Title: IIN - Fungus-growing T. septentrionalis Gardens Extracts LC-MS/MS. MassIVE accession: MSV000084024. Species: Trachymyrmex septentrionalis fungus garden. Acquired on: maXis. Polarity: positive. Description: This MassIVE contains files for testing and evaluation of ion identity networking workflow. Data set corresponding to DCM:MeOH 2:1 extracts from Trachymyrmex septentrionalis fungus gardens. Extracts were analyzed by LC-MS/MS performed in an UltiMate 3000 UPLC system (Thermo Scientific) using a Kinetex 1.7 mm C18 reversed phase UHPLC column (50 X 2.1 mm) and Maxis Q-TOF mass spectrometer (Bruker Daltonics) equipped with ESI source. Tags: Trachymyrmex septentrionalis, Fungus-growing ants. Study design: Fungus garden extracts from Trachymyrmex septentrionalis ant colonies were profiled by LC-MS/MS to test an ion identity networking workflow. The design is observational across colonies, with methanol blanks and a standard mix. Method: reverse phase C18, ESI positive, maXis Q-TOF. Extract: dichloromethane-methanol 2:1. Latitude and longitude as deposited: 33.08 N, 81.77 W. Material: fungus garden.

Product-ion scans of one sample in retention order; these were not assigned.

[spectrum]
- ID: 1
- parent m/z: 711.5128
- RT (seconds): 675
709.1710 : 16%
664.4611 : 7%
646.5553 : 9%
646.4871 : 8%
645.8798 : 4%
645.5296 : 17%
644.5216 : 41%
644.4393 : 7%
643.5303 : 100%
643.3848 : 12%
641.8621 : 7%
640.5717 : 3%
628.9734 : 7%
623.5069 : 4%
608.3831 : 6%
590.5438 : 6%
590.4129 : 9%
551.3815 : 5%
551.3303 : 5%
477.9655 : 11%
466.3615 : 8%
439.2042 : 7%
435.9972 : 5%
435.0157 : 6%
417.9264 : 5%
370.2353 : 12%
339.2692 : 8%
337.1101 : 8%
317.2087 : 8%
209.0791 : 11%
180.9581 : 7%
145.0941 : 8%
118.0487 : 10%

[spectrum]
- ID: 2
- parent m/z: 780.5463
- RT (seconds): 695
760.5048 : 7%
739.4733 : 6%
715.5557 : 4%
714.4306 : 8%
709.6799 : 10%
679.4358 : 8%
668.9603 : 8%
610.3849 : 4%
600.4837 : 8%
598.4678 : 5%
597.7325 : 5%
597.4787 : 10%
537.4844 : 5%
535.3688 : 6%
502.9223 : 12%
439.2195 : 6%
361.0276 : 6%
340.1545 : 15%
274.8838 : 10%
185.0171 : 14%
184.0714 : 100%
147.9946 : 14%

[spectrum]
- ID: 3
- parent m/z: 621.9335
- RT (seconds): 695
619.4343 : 33%
602.0973 : 21%
558.0060 : 32%
540.1432 : 24%
540.0410 : 100%
539.9827 : 72%
539.8986 : 19%
496.0292 : 21%
478.1194 : 21%
478.0445 : 26%
478.0019 : 34%
477.9836 : 36%
477.9299 : 19%
477.0219 : 37%
475.9980 : 41%
475.9667 : 22%
415.9412 : 29%
415.8949 : 20%
394.0056 : 30%
393.9878 : 32%
352.9803 : 21%
349.9915 : 18%
332.9212 : 22%
331.8707 : 29%
330.9548 : 25%
309.9238 : 18%
292.9315 : 24%
274.9472 : 23%
269.8893 : 21%
267.9808 : 25%
242.2836 : 20%
225.0226 : 20%
172.9676 : 25%
171.9160 : 24%
164.9714 : 26%
125.9988 : 25%

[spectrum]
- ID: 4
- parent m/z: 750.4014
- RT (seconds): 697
747.4895 : 5%
746.5333 : 7%
713.4352 : 7%
713.3963 : 4%
713.3381 : 7%
712.3806 : 36%
711.4572 : 10%
711.3814 : 70%
710.3860 : 46%
710.3024 : 12%
710.2556 : 9%
709.4404 : 30%
709.3802 : 100%
709.3267 : 53%
709.2686 : 26%
693.3610 : 3%
693.2951 : 12%
688.5856 : 5%
658.2585 : 8%
622.0345 : 6%
616.5270 : 6%
491.0167 : 5%
354.2253 : 7%
314.9702 : 8%
309.1161 : 6%
195.1071 : 10%
157.9746 : 9%

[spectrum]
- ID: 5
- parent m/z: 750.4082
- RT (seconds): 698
748.3346 : 2%
747.4810 : 2%
713.3700 : 2%
712.3769 : 20%
711.3735 : 51%
710.3810 : 46%
710.3000 : 3%
709.3827 : 100%
709.3082 : 3%
693.3552 : 2%
659.2527 : 2%
656.3176 : 2%
521.2217 : 2%
461.3145 : 3%
353.2221 : 2%

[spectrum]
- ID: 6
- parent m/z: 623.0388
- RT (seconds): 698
621.3961 : 11%
621.3518 : 8%
586.7530 : 9%
558.0180 : 30%
542.0004 : 7%
540.9944 : 25%
540.1672 : 8%
539.9976 : 100%
496.0079 : 7%
477.9867 : 66%
475.9959 : 21%
455.9829 : 7%
433.9898 : 7%
416.9864 : 12%
415.9722 : 8%
413.9708 : 11%
410.9607 : 8%
395.9786 : 7%
394.0143 : 8%
393.9709 : 22%
383.0718 : 10%
373.9795 : 10%
372.9735 : 10%
353.9568 : 16%
352.9301 : 9%
331.9481 : 15%
329.9425 : 9%
297.8111 : 9%
290.9375 : 8%
289.9330 : 9%
287.9433 : 10%
268.9160 : 11%
207.9797 : 14%
206.9709 : 12%
122.9891 : 8%
109.1009 : 14%

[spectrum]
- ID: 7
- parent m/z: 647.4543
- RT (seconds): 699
647.4479 : 100%
644.4636 : 18%
579.2081 : 10%
575.3535 : 9%
515.3018 : 10%
441.2903 : 13%
441.2511 : 15%
428.3502 : 11%
428.0150 : 15%
404.2531 : 12%
403.2410 : 36%
348.1897 : 11%
347.3499 : 5%
347.1195 : 10%
315.1717 : 11%
292.1196 : 15%
251.0674 : 10%
236.0504 : 14%
235.0509 : 11%
190.1655 : 14%
168.9498 : 10%
158.9756 : 14%

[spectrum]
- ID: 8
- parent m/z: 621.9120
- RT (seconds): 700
620.3613 : 18%
619.4027 : 23%
619.3516 : 16%
581.0103 : 15%
558.9984 : 26%
558.1498 : 20%
558.0250 : 18%
557.9530 : 25%
557.7331 : 23%
541.0125 : 18%
540.0240 : 100%
539.9320 : 19%
539.8802 : 16%
525.8563 : 19%
478.0164 : 54%
477.9526 : 21%
476.0055 : 39%
455.9996 : 42%
429.3707 : 16%
416.9259 : 21%
415.9673 : 22%
393.9336 : 41%
353.9625 : 15%
351.9221 : 14%
349.9706 : 26%
332.9710 : 14%
331.9455 : 25%
331.8899 : 18%
329.9602 : 23%
287.9247 : 17%
286.9540 : 16%
270.0158 : 19%
211.1025 : 26%
167.9491 : 27%
165.9493 : 25%
117.9590 : 24%

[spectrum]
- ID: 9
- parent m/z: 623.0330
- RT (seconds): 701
623.0304 : 100%
621.4171 : 9%
621.3492 : 5%
602.0273 : 5%
601.9807 : 6%
570.0488 : 6%
558.0364 : 9%
558.0020 : 24%
541.0128 : 21%
540.0067 : 91%
539.9274 : 7%
537.9592 : 7%
496.9879 : 6%
481.8044 : 6%
477.9933 : 32%
455.9919 : 27%
415.9490 : 8%
413.9767 : 29%
411.9771 : 6%
409.2219 : 7%
393.9515 : 6%
378.2184 : 8%
349.9683 : 7%
331.9515 : 22%
329.9646 : 7%
312.0493 : 8%
309.9507 : 15%
290.0134 : 9%
287.9375 : 9%
269.9315 : 13%
249.9945 : 7%
248.9774 : 8%
228.9735 : 6%
227.9632 : 7%
186.9665 : 8%
184.9660 : 8%

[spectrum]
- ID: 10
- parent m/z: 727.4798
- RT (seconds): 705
727.4827 : 100%
724.8508 : 12%
713.0909 : 8%
704.4831 : 23%
690.6815 : 8%
686.4221 : 10%
685.4161 : 23%
685.0200 : 13%
644.9837 : 13%
591.0446 : 10%
497.0080 : 9%
431.4884 : 5%
394.9340 : 18%
374.9140 : 13%
361.2267 : 12%
233.0621 : 12%
201.0762 : 11%
184.9750 : 15%
158.9567 : 16%
132.0111 : 18%
108.0937 : 19%

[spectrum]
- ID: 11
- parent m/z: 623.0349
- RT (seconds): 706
623.0287 : 100%
621.3691 : 7%
620.4245 : 9%
620.3608 : 23%
599.5021 : 9%
582.9960 : 7%
558.0203 : 31%
541.0002 : 9%
540.0767 : 10%
540.0062 : 84%
539.9086 : 8%
478.9933 : 7%
477.9823 : 13%
475.9944 : 22%
457.9680 : 7%
455.9888 : 42%
455.9209 : 9%
420.0533 : 9%
413.9905 : 7%
398.9321 : 8%
393.9682 : 29%
385.2843 : 7%
372.9612 : 8%
354.9467 : 13%
311.9521 : 7%
309.9793 : 14%
287.9335 : 10%
275.8975 : 8%
273.9490 : 10%
272.9306 : 10%
267.9550 : 9%
248.9198 : 9%
233.1101 : 10%
191.9624 : 13%
137.0587 : 14%
125.9940 : 11%

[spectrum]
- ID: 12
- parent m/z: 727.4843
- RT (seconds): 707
727.4875 : 100%
725.4636 : 6%
725.3196 : 11%
725.1652 : 44%
724.2670 : 8%
723.6038 : 10%
709.4974 : 17%
687.4357 : 17%
681.4393 : 10%
669.5950 : 8%
663.3238 : 16%
634.3784 : 17%
615.4009 : 12%
588.5289 : 11%
583.4825 : 9%
520.2653 : 9%
480.9963 : 12%
343.1260 : 10%
307.9326 : 8%
245.0328 : 14%
142.9508 : 14%

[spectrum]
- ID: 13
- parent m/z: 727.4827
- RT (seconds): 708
727.4782 : 100%
725.7594 : 7%
725.5063 : 11%
725.4507 : 7%
725.1764 : 16%
724.3773 : 11%
712.5370 : 8%
709.7236 : 12%
686.4415 : 19%
685.4588 : 4%
685.3893 : 8%
622.9805 : 5%
487.3315 : 7%
477.0995 : 7%
462.1737 : 6%
445.4804 : 7%
440.2294 : 9%
413.2404 : 8%
381.0530 : 7%
357.2079 : 7%
337.1960 : 8%
334.9216 : 6%
332.9679 : 8%
330.2028 : 6%
184.0726 : 4%
173.0773 : 8%
153.1289 : 9%
120.9557 : 10%

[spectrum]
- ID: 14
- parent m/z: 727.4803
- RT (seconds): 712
727.4800 : 100%
725.4995 : 9%
725.4164 : 6%
725.3594 : 3%
725.1837 : 4%
724.8392 : 5%
687.4560 : 4%
686.5517 : 3%
686.4441 : 19%
685.4080 : 5%
665.9550 : 5%
636.9905 : 3%
620.3848 : 3%
589.0356 : 3%
584.4675 : 3%
561.4808 : 4%
523.0777 : 3%
510.9883 : 3%
487.1006 : 2%
352.9890 : 2%
290.9874 : 4%
241.0736 : 5%
225.2023 : 5%
174.1612 : 6%

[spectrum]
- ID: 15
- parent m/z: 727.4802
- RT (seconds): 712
727.4787 : 100%
725.9008 : 6%
725.8455 : 8%
725.4628 : 9%
725.1748 : 11%
724.4711 : 6%
717.4026 : 3%
701.6347 : 4%
685.4417 : 16%
683.0633 : 4%
657.0435 : 5%
655.4097 : 3%
646.9232 : 4%
641.5934 : 2%
592.2949 : 3%
588.5508 : 4%
587.5519 : 5%
583.4791 : 3%
562.5045 : 4%
561.1814 : 4%
511.1244 : 4%
497.2824 : 4%
441.0022 : 3%
431.9660 : 2%
378.2629 : 3%
376.1643 : 4%
337.1502 : 4%
333.2148 : 3%
331.2089 : 5%
329.2511 : 4%
263.2397 : 3%
226.9474 : 5%
202.9979 : 3%
198.9991 : 8%
169.1050 : 4%
107.9551 : 5%

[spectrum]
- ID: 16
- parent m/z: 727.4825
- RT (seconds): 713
727.4744 : 100%
725.5104 : 6%
725.4685 : 3%
724.4685 : 5%
686.4332 : 11%
685.4397 : 6%
678.4582 : 8%
657.6923 : 2%
641.3580 : 2%
635.0419 : 3%
590.0961 : 2%
588.4944 : 3%
583.4644 : 6%
581.1680 : 4%
564.4718 : 2%
563.4880 : 4%
561.4858 : 5%
539.1287 : 6%
449.4973 : 3%
423.1309 : 3%
337.2592 : 5%
333.1198 : 4%
301.2133 : 5%
248.0968 : 4%
164.0051 : 4%
115.9639 : 5%

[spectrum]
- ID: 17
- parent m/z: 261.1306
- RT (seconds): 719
218.1284 : 65%
203.8644 : 52%
203.1454 : 71%
202.1167 : 53%
193.0139 : 70%
178.1323 : 100%
175.1362 : 91%
163.1190 : 78%
154.9816 : 83%
148.0869 : 72%
133.9748 : 85%
122.9835 : 56%

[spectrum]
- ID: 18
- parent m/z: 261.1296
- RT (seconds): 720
261.1302 : 100%
230.8601 : 8%
203.8639 : 6%
166.0651 : 12%
151.1171 : 5%

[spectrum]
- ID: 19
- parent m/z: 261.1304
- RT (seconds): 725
261.1294 : 100%
196.0063 : 3%
170.0844 : 2%
163.1189 : 3%
160.0753 : 2%
159.0947 : 2%
121.0141 : 2%

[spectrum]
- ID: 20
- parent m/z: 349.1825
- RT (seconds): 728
349.1873 : 100%
347.1728 : 12%
281.0418 : 4%
193.1923 : 11%

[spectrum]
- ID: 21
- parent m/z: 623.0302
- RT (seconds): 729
623.0264 : 100%
560.0154 : 5%
559.0227 : 5%
558.0178 : 28%
541.0131 : 8%
540.0038 : 95%
493.9985 : 5%
477.9881 : 17%
475.9861 : 12%
457.9928 : 7%
455.9878 : 11%
435.9821 : 4%
433.9851 : 5%
415.9734 : 9%
414.9591 : 5%
414.0101 : 6%
413.9697 : 18%
393.9701 : 10%
373.9661 : 9%
353.9609 : 5%
351.9594 : 5%
350.9590 : 5%
336.9676 : 7%
331.9513 : 13%
323.0711 : 5%
311.9473 : 6%
310.0265 : 5%
309.9492 : 5%
291.9367 : 6%
289.9344 : 5%
274.9331 : 7%
269.9414 : 6%
268.9297 : 4%
266.9271 : 5%
168.0807 : 4%
148.9619 : 4%

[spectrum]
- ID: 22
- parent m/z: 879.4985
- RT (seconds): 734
879.4957 : 79%
859.5070 : 3%
808.5679 : 2%
746.4688 : 4%
641.5490 : 3%
623.2924 : 3%
621.4627 : 2%
619.4780 : 4%
598.4755 : 3%
577.2607 : 3%
576.5054 : 2%
575.5019 : 4%
502.3237 : 4%
461.2115 : 4%
437.2276 : 3%
336.9257 : 4%
325.2148 : 2%
305.9865 : 4%
305.0010 : 9%
288.9917 : 2%
287.9877 : 5%
286.9902 : 100%
286.0029 : 3%
284.0316 : 3%
283.0667 : 2%
283.0199 : 28%
280.0088 : 3%
274.9300 : 3%
269.9830 : 2%
268.9766 : 3%
226.9423 : 2%
216.9146 : 3%
200.9501 : 3%
186.1085 : 2%
184.0719 : 4%
116.0674 : 2%

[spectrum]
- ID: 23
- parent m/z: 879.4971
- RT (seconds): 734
879.4907 : 67%
749.5076 : 3%
611.9636 : 2%
601.5047 : 2%
599.4930 : 2%
597.4979 : 4%
576.5087 : 3%
575.5010 : 4%
492.9744 : 2%
472.9148 : 2%
471.1176 : 2%
462.1614 : 3%
461.2069 : 4%
362.9349 : 5%
336.9239 : 3%
332.9998 : 2%
305.0080 : 5%
301.2113 : 3%
288.9854 : 4%
287.9996 : 3%
286.9885 : 100%
283.0200 : 19%
268.9814 : 3%
265.0105 : 2%
263.2387 : 3%
245.9154 : 2%
244.9566 : 2%
226.9538 : 9%
216.9237 : 3%
203.0512 : 3%
203.0255 : 2%
200.9479 : 4%
188.0944 : 2%
158.9654 : 3%
146.9809 : 3%
124.0826 : 2%

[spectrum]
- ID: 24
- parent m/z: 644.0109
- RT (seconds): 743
644.0101 : 100%
639.5225 : 7%
605.0103 : 5%
602.0120 : 6%
536.6710 : 5%
535.7004 : 7%
513.8768 : 6%
483.6895 : 10%
463.7812 : 7%
460.7345 : 8%
450.8860 : 7%
436.6946 : 9%
388.7530 : 5%
387.6774 : 7%
378.8368 : 7%
364.8381 : 6%
341.9841 : 4%
333.0737 : 4%
331.0787 : 8%
325.7952 : 14%
322.7935 : 6%
307.0236 : 10%
283.7656 : 7%
264.8226 : 9%
246.8643 : 7%
244.8259 : 5%
240.8328 : 9%
238.8367 : 4%
200.9332 : 6%

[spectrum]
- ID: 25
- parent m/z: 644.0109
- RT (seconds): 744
644.0107 : 100%
621.8774 : 5%
563.9832 : 10%
560.6303 : 5%
549.7229 : 4%
549.2845 : 9%
532.7787 : 5%
530.1611 : 8%
528.9197 : 7%
522.6143 : 13%
508.6881 : 6%
473.7730 : 9%
465.7015 : 8%
436.2407 : 7%
424.8487 : 7%
414.7890 : 9%
397.0129 : 8%
339.9031 : 6%
322.8042 : 8%
300.9193 : 19%
261.8659 : 7%
258.8489 : 5%
247.9757 : 6%
246.8767 : 8%
246.8645 : 4%
214.9195 : 12%
205.8615 : 5%
200.8836 : 10%
187.8785 : 14%
184.9834 : 8%
177.9782 : 6%
159.9017 : 9%

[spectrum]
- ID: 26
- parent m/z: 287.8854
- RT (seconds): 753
264.8804 : 8%
242.8911 : 10%
239.8984 : 12%
234.8849 : 9%
226.8855 : 100%
222.8969 : 10%
218.8612 : 15%
212.0747 : 9%
208.8797 : 65%
205.8862 : 8%
203.8603 : 9%
202.8702 : 45%
201.8647 : 16%
200.8955 : 9%
200.8673 : 22%
196.8759 : 8%
191.8724 : 16%
190.8701 : 71%
189.8641 : 8%
180.8854 : 47%
176.8883 : 9%
176.8611 : 11%
174.9006 : 25%
173.8776 : 9%
173.8607 : 17%
172.8892 : 9%
172.8597 : 73%
160.8600 : 9%
156.8886 : 21%
156.8661 : 23%
144.8594 : 14%
143.8564 : 8%
128.8966 : 11%
128.8640 : 9%
126.9802 : 14%
95.9732 : 11%

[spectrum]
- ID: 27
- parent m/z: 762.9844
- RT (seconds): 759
739.9941 : 32%
739.9290 : 29%
739.8451 : 13%
722.9761 : 17%
722.9026 : 10%
721.9880 : 52%
721.8702 : 12%
721.8230 : 10%
705.9781 : 12%
699.7776 : 11%
695.9709 : 26%
695.8811 : 16%
695.8370 : 9%
693.7923 : 12%
679.0081 : 15%
677.9984 : 100%
677.8659 : 21%
677.8054 : 15%
637.9391 : 9%
633.9639 : 16%
612.6045 : 9%
603.9815 : 10%
602.0315 : 23%
601.9816 : 24%
579.6314 : 11%
573.1827 : 15%
539.9985 : 9%
516.2965 : 9%
500.8471 : 11%
486.7309 : 13%
455.9986 : 10%
441.0191 : 9%
393.8516 : 13%
259.1894 : 11%
230.8975 : 11%
208.9562 : 12%

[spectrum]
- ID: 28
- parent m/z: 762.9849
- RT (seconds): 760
740.9842 : 17%
739.9563 : 64%
724.0083 : 21%
722.9685 : 18%
721.9588 : 86%
721.9070 : 47%
719.8742 : 23%
695.9805 : 59%
695.7698 : 18%
688.5696 : 19%
678.1749 : 29%
677.9785 : 100%
677.8930 : 48%
675.8206 : 20%
643.0799 : 24%
637.7010 : 18%
633.9638 : 18%
621.9658 : 27%
617.9064 : 22%
602.0587 : 35%
602.0271 : 44%
601.9717 : 47%
601.9002 : 20%
601.8038 : 18%
543.9789 : 18%
540.0488 : 29%
540.0004 : 34%
501.4893 : 17%
483.0497 : 25%
477.9412 : 22%
441.9950 : 18%
436.0202 : 19%
423.8387 : 17%
416.9798 : 18%
414.9379 : 21%
287.9737 : 17%

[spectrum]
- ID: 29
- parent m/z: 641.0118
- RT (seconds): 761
624.6359 : 39%
622.0450 : 36%
621.9745 : 91%
621.9144 : 44%
603.0630 : 41%
603.0134 : 33%
602.0631 : 100%
601.9666 : 40%
601.9429 : 38%
601.8966 : 44%
598.6608 : 33%
566.0894 : 56%
565.6421 : 34%
548.7407 : 46%
539.9085 : 50%
535.4984 : 42%
521.9421 : 36%
520.0024 : 42%
515.8342 : 48%
510.8374 : 40%
488.6570 : 34%
485.7273 : 35%
474.8000 : 56%
472.0736 : 43%
424.7566 : 50%
418.9472 : 42%
413.3907 : 33%
393.8362 : 34%
364.6578 : 51%
347.8191 : 69%
347.7134 : 40%
338.8042 : 53%
314.8057 : 37%
246.8432 : 32%
226.8706 : 40%
188.8810 : 31%

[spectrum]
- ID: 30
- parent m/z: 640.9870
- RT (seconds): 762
637.9933 : 15%
622.1230 : 23%
622.0592 : 35%
602.9504 : 25%
602.0357 : 100%
601.8722 : 12%
582.0173 : 25%
548.7156 : 23%
543.4761 : 29%
540.0435 : 29%
540.0003 : 11%
528.6055 : 17%
524.8206 : 18%
508.6835 : 25%
502.8644 : 15%
497.7645 : 15%
486.7615 : 31%
466.1817 : 16%
455.9006 : 13%
441.1645 : 22%
401.7686 : 27%
382.8904 : 19%
354.8281 : 16%
349.8895 : 19%
318.8102 : 24%
317.8255 : 26%
317.3207 : 41%
300.8942 : 22%
248.8740 : 29%
244.9202 : 26%
232.2314 : 9%
231.9351 : 29%
180.0651 : 17%

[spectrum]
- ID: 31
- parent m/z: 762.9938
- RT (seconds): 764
755.9745 : 11%
739.9892 : 20%
739.9615 : 19%
739.7849 : 12%
738.9964 : 13%
723.0430 : 11%
722.9911 : 14%
721.9792 : 59%
719.9543 : 16%
706.0385 : 13%
705.9868 : 10%
697.8851 : 11%
695.9819 : 48%
678.9548 : 15%
677.9730 : 100%
677.8370 : 12%
655.9834 : 14%
640.6513 : 11%
622.0256 : 13%
604.7692 : 10%
603.0260 : 16%
602.0433 : 21%
601.9287 : 13%
598.7092 : 13%
584.0534 : 19%
571.9579 : 16%
551.9446 : 12%
540.0433 : 30%
525.9496 : 14%
502.0149 : 12%
464.9046 : 15%
445.9396 : 10%
443.8985 : 12%
415.9794 : 13%
329.9648 : 10%
169.8429 : 11%

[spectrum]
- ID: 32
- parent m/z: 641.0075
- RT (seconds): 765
641.0080 : 100%
621.9001 : 19%
603.0050 : 18%
602.0249 : 71%
601.9348 : 29%
600.9081 : 14%
583.9739 : 15%
582.0128 : 40%
566.6475 : 9%
561.9939 : 9%
560.0629 : 19%
557.3989 : 37%
533.7141 : 13%
526.6463 : 17%
520.0180 : 14%
510.7318 : 14%
504.7053 : 16%
503.7985 : 17%
498.0237 : 18%
487.2425 : 20%
478.7823 : 15%
477.9756 : 17%
443.7163 : 18%
413.7890 : 19%
413.0012 : 14%
407.8860 : 23%
393.9597 : 30%
392.0223 : 15%
363.8559 : 16%
353.8907 : 33%
334.8107 : 13%
314.2122 : 17%
298.9508 : 28%

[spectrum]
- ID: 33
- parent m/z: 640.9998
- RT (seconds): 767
641.0042 : 21%
622.0355 : 15%
620.9725 : 12%
604.0229 : 16%
603.0226 : 31%
602.0137 : 100%
601.9396 : 12%
582.0195 : 26%
570.8632 : 11%
559.0482 : 13%
556.6406 : 11%
542.8029 : 21%
540.9050 : 15%
540.0006 : 12%
530.3062 : 21%
520.9774 : 13%
518.0099 : 12%
515.7114 : 16%
487.7139 : 9%
464.7250 : 11%
446.6990 : 15%
424.7821 : 12%
394.7599 : 9%
373.9488 : 12%
359.8364 : 16%
355.0666 : 14%
348.8327 : 10%
321.9059 : 25%
321.8068 : 11%
220.9342 : 13%

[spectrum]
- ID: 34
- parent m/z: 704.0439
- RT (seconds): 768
695.9481 : 12%
688.5775 : 12%
678.0234 : 13%
674.9497 : 7%
657.9758 : 10%
645.0096 : 20%
643.9996 : 100%
641.9522 : 11%
623.0329 : 9%
621.9752 : 11%
602.0166 : 11%
598.8972 : 11%
584.6961 : 12%
572.6105 : 17%
565.3229 : 12%
563.5722 : 6%
539.9940 : 12%
530.6564 : 10%
521.8232 : 11%
519.9857 : 7%
517.8276 : 9%
517.0099 : 7%
513.2020 : 7%
507.7821 : 15%
498.7348 : 9%
493.8732 : 9%
485.0158 : 7%
476.1791 : 7%
417.9299 : 27%
401.8957 : 17%
396.8660 : 8%
381.2400 : 17%
354.7603 : 7%
233.9853 : 6%
193.1487 : 7%
115.9583 : 13%

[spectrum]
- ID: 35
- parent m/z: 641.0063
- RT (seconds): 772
622.0020 : 13%
603.0783 : 38%
603.0312 : 17%
602.1483 : 12%
602.0201 : 100%
596.9792 : 12%
571.7164 : 14%
562.0105 : 22%
552.7775 : 22%
544.8109 : 10%
543.4709 : 8%
541.0727 : 13%
540.0065 : 23%
523.5804 : 9%
519.6227 : 12%
518.0060 : 16%
513.9293 : 15%
500.0078 : 23%
464.8127 : 19%
463.8359 : 17%
435.9311 : 26%
386.7775 : 15%
311.9533 : 15%
288.9207 : 15%
235.8754 : 20%

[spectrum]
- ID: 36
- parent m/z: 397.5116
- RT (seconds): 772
395.9524 : 8%
393.9896 : 8%
376.9961 : 8%
355.9940 : 8%
349.9336 : 7%
338.9822 : 14%
328.9720 : 10%
318.9801 : 8%
313.9349 : 8%
308.0321 : 9%
305.9510 : 11%
298.9645 : 16%
295.9820 : 21%
292.9398 : 8%
287.9688 : 10%
286.9709 : 10%
277.9451 : 9%
276.9634 : 9%
271.9315 : 10%
250.9167 : 11%
247.8645 : 12%
244.9440 : 12%
243.9448 : 7%
228.8883 : 8%
157.9701 : 13%
151.9786 : 9%
133.9688 : 48%
131.9771 : 10%
116.9460 : 8%
115.9586 : 100%
113.9613 : 9%
111.9681 : 12%

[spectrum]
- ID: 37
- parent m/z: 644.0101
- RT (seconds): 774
644.0141 : 100%
639.9937 : 5%
623.1175 : 5%
604.0355 : 8%
603.0421 : 11%
602.0898 : 13%
602.0339 : 64%
588.7375 : 4%
584.0217 : 9%
582.0694 : 7%
582.0029 : 7%
561.9949 : 5%
538.0026 : 5%
518.9800 : 6%
502.0281 : 6%
500.7853 : 12%
479.9626 : 5%
468.7419 : 6%
466.0949 : 7%
455.4026 : 10%
402.7841 : 6%
399.0012 : 6%
386.7535 : 6%
385.8170 : 8%
358.8614 : 8%
338.8795 : 5%
336.0707 : 7%
332.9150 : 8%
318.7863 : 5%
307.9582 : 9%
306.8030 : 6%
289.9200 : 7%
258.8521 : 6%
232.9397 : 7%
211.0603 : 7%
204.8958 : 7%

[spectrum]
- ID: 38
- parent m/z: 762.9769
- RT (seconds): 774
741.9968 : 23%
739.9950 : 29%
739.9531 : 27%
739.7809 : 20%
722.9714 : 12%
721.9637 : 57%
719.9747 : 15%
706.0135 : 19%
696.9861 : 17%
695.9987 : 53%
695.9687 : 35%
693.9341 : 21%
688.2556 : 15%
680.9614 : 14%
678.9890 : 11%
677.9767 : 100%
677.8934 : 16%
672.7038 : 11%
656.9725 : 17%
647.9682 : 12%
637.9183 : 11%
622.7742 : 12%
603.0298 : 11%
602.0283 : 91%
597.9460 : 11%
594.6143 : 12%
519.9012 : 13%
502.0369 : 13%
497.9130 : 14%
478.8460 : 11%
477.9809 : 11%
413.9813 : 11%
365.0034 : 12%
362.8442 : 14%
298.8472 : 14%
195.8708 : 13%

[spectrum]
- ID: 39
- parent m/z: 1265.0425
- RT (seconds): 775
1195.3396 : 9%
1179.9221 : 8%
1154.4626 : 7%
1134.4509 : 11%
1129.7426 : 5%
1075.4388 : 7%
974.5276 : 14%
836.6885 : 12%
773.9549 : 8%
666.6437 : 12%
646.0143 : 8%
645.0045 : 17%
644.3068 : 9%
644.0126 : 100%
643.9536 : 19%
636.6030 : 8%
623.0271 : 17%
622.0417 : 18%
601.9853 : 11%
601.6235 : 7%
490.8294 : 16%
464.7157 : 6%
335.1816 : 18%
296.8641 : 14%

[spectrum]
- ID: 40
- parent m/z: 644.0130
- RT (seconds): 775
640.4174 : 11%
639.9822 : 32%
637.9493 : 19%
622.0071 : 29%
603.0407 : 17%
602.9713 : 21%
602.0264 : 100%
601.9845 : 24%
599.9362 : 22%
597.9102 : 27%
571.3177 : 31%
562.0353 : 20%
561.7036 : 21%
557.0100 : 26%
556.7277 : 25%
540.0257 : 29%
539.9758 : 23%
538.0319 : 15%
519.9645 : 21%
459.7716 : 20%
419.9258 : 31%
415.9400 : 26%
333.9590 : 30%
318.8255 : 19%
270.9312 : 14%
265.8734 : 16%
226.9833 : 30%
161.8892 : 22%
